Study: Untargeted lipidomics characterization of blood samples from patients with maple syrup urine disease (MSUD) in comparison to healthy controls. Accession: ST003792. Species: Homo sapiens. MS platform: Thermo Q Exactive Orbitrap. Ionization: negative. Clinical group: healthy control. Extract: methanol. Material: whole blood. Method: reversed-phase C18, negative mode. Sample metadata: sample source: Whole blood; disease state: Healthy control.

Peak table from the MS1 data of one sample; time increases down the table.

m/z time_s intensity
323.2956 169 5.4e4
633.4370 169 5.4e4
702.4729 169 4.3e4
737.4756 169 3.7e4
913.5629 169 3.5e4
852.5395 170 3.0e5
1167.7004 170 1.8e5
1155.0699 170 1.8e5
391.3158 170 1.6e5
457.2465 170 9.3e4
465.4314 170 7.4e4
890.6135 170 6.1e4
481.3022 170 4.3e4
926.6135 170 3.6e4
157.0495 170 3.6e4
509.2611 170 2.7e4
182.9877 170 2.7e4
163.0602 170 2.4e4
459.3484 171 2.1e5
854.4987 171 2.0e5
820.5705 171 6.9e4
212.1287 171 4.3e4
183.0654 171 3.0e4
675.2229 171 2.4e4
165.0398 171 1.7e5
1125.0967 171 6.8e4
297.0470 171 5.0e4
255.2217 171 3.1e4
928.6296 171 2.9e4
770.5345 172 1.9e5
965.5163 172 1.3e5
904.6821 172 1.3e5
717.5091 172 1.2e5
621.4366 172 8.4e4
437.3636 172 7.4e4
769.5236 172 6.5e4
620.4531 172 6.0e4
831.6242 172 5.4e4
183.1018 172 4.5e4
788.5459 172 4.0e4
225.1128 172 3.8e4
229.1078 172 3.2e4
160.9728 172 2.3e4
461.3641 173 3.1e5
562.3880 173 2.1e5
708.4834 173 1.7e5
641.5922 173 1.3e5
846.5865 173 1.1e5
1185.1176 173 1.0e5
470.2544 173 9.8e4
205.1591 173 4.8e4
883.5888 173 4.8e4
403.3431 173 4.5e4
153.0910 173 3.9e4
864.5398 173 3.2e4
813.5475 173 3.2e4
870.5868 173 3.0e4
239.1288 173 2.8e4
129.0179 173 2.6e4
431.1396 174 1.1e5
650.4773 174 8.7e4
793.5729 174 6.0e4
761.5487 174 3.8e4
243.1600 174 2.0e4
859.6537 175 1.9e5
929.6968 175 1.7e5
881.5200 175 1.4e5
907.5351 175 9.4e4
816.5767 175 6.7e4
819.5177 175 2.5e4
742.5035 175 2.2e5
806.4986 175 2.2e5
499.3796 175 9.6e4
842.5919 175 5.2e4
856.5104 175 5.0e4
389.3363 175 2.9e4
437.2910 175 2.5e4
559.4736 176 2.7e5
635.4533 176 2.4e5
814.5600 176 5.0e4
505.3329 176 3.8e4
495.3033 176 3.5e4
713.4963 176 3.1e4
353.2004 176 2.6e4
221.1211 176 2.3e4
285.2072 176 2.3e4
832.5152 177 2.8e5
758.4983 177 2.5e5
738.5083 177 2.3e5
808.5498 177 1.8e5
749.5457 177 1.5e5
736.4931 177 1.3e5
762.5068 177 1.2e5
683.5107 177 7.9e4
616.4710 177 7.3e4
820.6058 177 5.0e4
223.0196 177 4.2e4
622.4694 177 3.3e4
804.5188 177 3.1e4
509.3336 177 2.3e4
